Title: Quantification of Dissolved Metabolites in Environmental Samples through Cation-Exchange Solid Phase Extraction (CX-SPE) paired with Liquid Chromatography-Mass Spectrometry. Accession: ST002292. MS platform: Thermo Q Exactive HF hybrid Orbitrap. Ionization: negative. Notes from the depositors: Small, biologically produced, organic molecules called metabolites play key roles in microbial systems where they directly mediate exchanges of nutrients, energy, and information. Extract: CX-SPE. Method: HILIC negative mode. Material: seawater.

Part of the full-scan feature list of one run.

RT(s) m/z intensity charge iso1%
837 199.062 4.6e4 - -
837 137.046 4.5e4 - -
837 79.029 4.4e4 - -
837 159.030 3.7e4 - -
838 122.035 3.0e5 - -
838 110.035 2.0e5 - -
838 90.009 1.7e5 - -
838 99.019 1.5e5 - -
838 119.024 1.4e5 - -
838 172.062 1.3e5 - -
838 135.055 9.9e4 - -
838 201.078 8.2e4 - -
838 161.083 7.5e4 - -
838 228.089 7.4e4 - -
838 204.089 7.2e4 - -
838 112.039 7.0e4 - -
838 178.062 6.5e4 - -
838 61.036 6.1e4 - -
838 146.054 6.0e4 - -
838 188.057 5.8e4 - -
838 237.089 5.7e4 - -
838 176.082 5.3e4 - -
838 142.040 5.1e4 - -
838 151.062 5.0e4 - -
838 162.030 5.0e4 - -
838 169.051 4.5e4 - -
838 155.035 4.4e4 - -
838 243.100 4.2e4 - -
838 226.073 3.7e4 - -
839 118.951 5.1e4 - -
840 233.155 4.3e4 - -
840 506.833 4.1e4 - -
840 158.072 4.1e4 - -
840 160.949 3.8e4 - -
841 139.006 1.3e5 - -
841 212.018 7.0e4 - -
841 87.019 5.2e4 - -
841 199.073 4.0e4 - -
843 320.896 3.9e4 - -
844 136.942 1.4e5 - -
844 298.914 3.9e4 - -
845 78.918 7.0e4 - -
845 61.017 6.2e4 - -
845 74.961 4.7e4 - -
845 96.987 4.1e4 - -
846 95.060 3.7e4 - -
847 122.035 1.9e5 - -
847 61.005 3.7e4 - -
848 244.906 1.1e5 - -
850 110.939 8.3e4 - -
855 180.926 5.1e4 - -
855 176.082 4.3e4 - -
855 172.070 3.8e4 - -
855 115.029 3.7e4 - -
855 177.041 3.7e4 - -
856 100.489 4.2e4 - -
857 118.998 1.1e5 - -
857 199.062 3.9e4 - -
858 61.002 1.3e5 - -
860 434.897 6.9e4 - -
860 168.981 5.6e4 - -
861 149.008 2.0e5 - -
861 124.051 2.0e5 - -
861 100.490 1.9e5 - -
861 198.078 1.5e5 - -
861 191.057 7.7e4 - -
861 174.078 6.2e4 - -
861 155.035 5.6e4 - -
861 211.074 5.1e4 - -
861 117.045 4.3e4 - -
861 159.030 4.1e4 - -
861 115.050 3.7e4 - -
862 203.093 5.8e4 - -
863 61.027 6.1e4 - -
863 158.975 4.6e4 - -
863 94.004 4.5e4 - -
863 230.105 4.3e4 - -
864 328.933 1.6e5 - -
864 79.956 1.2e5 - -
864 374.952 6.0e4 - -
864 193.073 4.8e4 - -
864 158.035 4.8e4 - -
864 79.029 4.4e4 - -
864 76.987 3.8e4 - -
864 61.010 3.6e4 - -
865 171.983 1.0e5 - -
865 368.926 9.5e4 - -
865 95.013 6.6e4 - -
866 262.961 1.7e5 - -
866 212.016 6.4e4 - -
869 336.328 3.9e4 - -
870 61.001 2.8e5 - -
870 61.017 5.2e4 - -
871 114.935 9.1e4 - -
872 122.024 3.7e4 - -
874 78.958 4.5e4 - -
874 150.962 7.2e4 - -
875 125.899 6.3e4 - -
876 204.497 2.3e5 2 20
876 216.934 7.9e4 - -
876 116.959 7.1e4 - -
877 370.864 5.1e4 - -
877 95.060 3.7e4 - -
877 149.054 3.7e4 - -
878 256.927 6.2e4 - -
878 84.027 4.5e4 - -
879 330.871 7.9e4 - -
879 198.954 6.8e4 - -
880 124.051 1.4e5 - -
880 61.017 7.3e4 - -
880 107.986 6.6e4 - -
881 110.969 8.0e4 - -
881 287.954 7.1e4 - -
881 292.894 4.3e4 - -
881 366.927 4.3e4 - -
882 122.035 1.8e5 - -
882 98.035 4.4e4 - -
882 340.931 4.1e4 - -
883 214.081 2.3e5 - -
883 89.990 1.1e5 - -
883 135.030 5.3e4 - -
883 90.991 5.1e4 - -
883 209.976 4.8e4 - -
883 289.950 4.3e4 - -
883 137.046 4.2e4 - -
884 262.954 1.3e5 - -
884 181.328 8.8e4 - -
884 76.003 6.2e4 - -
884 76.987 4.6e4 - -
885 224.906 2.5e5 - -
885 210.972 2.4e5 - -
885 264.899 1.5e5 - -
885 114.935 1.0e5 - -
885 200.965 5.2e4 - -
885 204.089 4.6e4 - -
886 166.062 7.0e4 - -
886 366.838 4.3e4 - -
886 381.204 4.3e4 - -
886 171.102 3.7e4 - -
887 124.051 1.5e5 - -
887 300.866 8.7e4 - -
887 402.805 5.4e4 - -
887 174.078 4.1e4 - -
887 307.986 4.0e4 - -
887 115.014 3.8e4 - -
888 270.939 2.0e5 - -
888 260.874 1.9e5 - -
888 380.823 1.0e5 - -
888 102.055 4.5e4 - -
888 269.943 4.1e4 - -
889 336.859 2.8e5 - -
889 238.891 2.5e5 - -
889 358.841 1.4e5 - -
889 478.790 1.0e5 - -
889 283.639 8.7e4 - -
889 598.740 5.8e4 - -
889 500.773 5.6e4 - -
889 203.056 5.1e4 - -
889 226.002 4.8e4 - -
889 107.037 4.7e4 - -
890 270.926 2.8e5 - -
890 180.981 6.3e4 - -
890 139.969 6.0e4 - -
890 348.903 5.0e4 - -
890 170.027 3.8e4 - -
891 492.880 1.1e5 - -
891 228.070 6.6e4 - -
891 81.952 6.4e4 - -
891 239.106 5.4e4 - -
892 61.998 1.1e5 - -
892 648.900 8.7e4 - -
892 212.018 8.1e4 - -
892 218.944 7.9e4 - -
892 283.629 6.1e4 - -
892 95.983 4.4e4 - -
892 94.997 3.7e4 - -
893 308.048 2.4e5 - -
893 409.001 2.4e5 - -
893 66.009 2.3e5 - -
893 120.937 2.0e5 - -
893 528.951 1.6e5 - -
893 61.005 5.0e4 - -
894 122.035 2.1e5 - -
894 134.915 1.3e5 - -
894 254.894 1.1e5 - -
894 232.883 7.6e4 - -
894 227.095 7.5e4 - -
894 157.011 5.1e4 - -
894 100.959 5.1e4 - -
895 195.927 2.7e5 - -
895 61.115 2.5e5 - -
895 214.080 2.4e5 - -
895 95.951 1.5e5 - -
895 97.207 1.4e5 - -
895 96.712 1.3e5 - -
896 196.931 2.9e5 - -
896 176.916 1.7e5 - -
896 61.036 8.8e4 - -
896 180.942 8.3e4 - -
896 236.884 6.8e4 - -
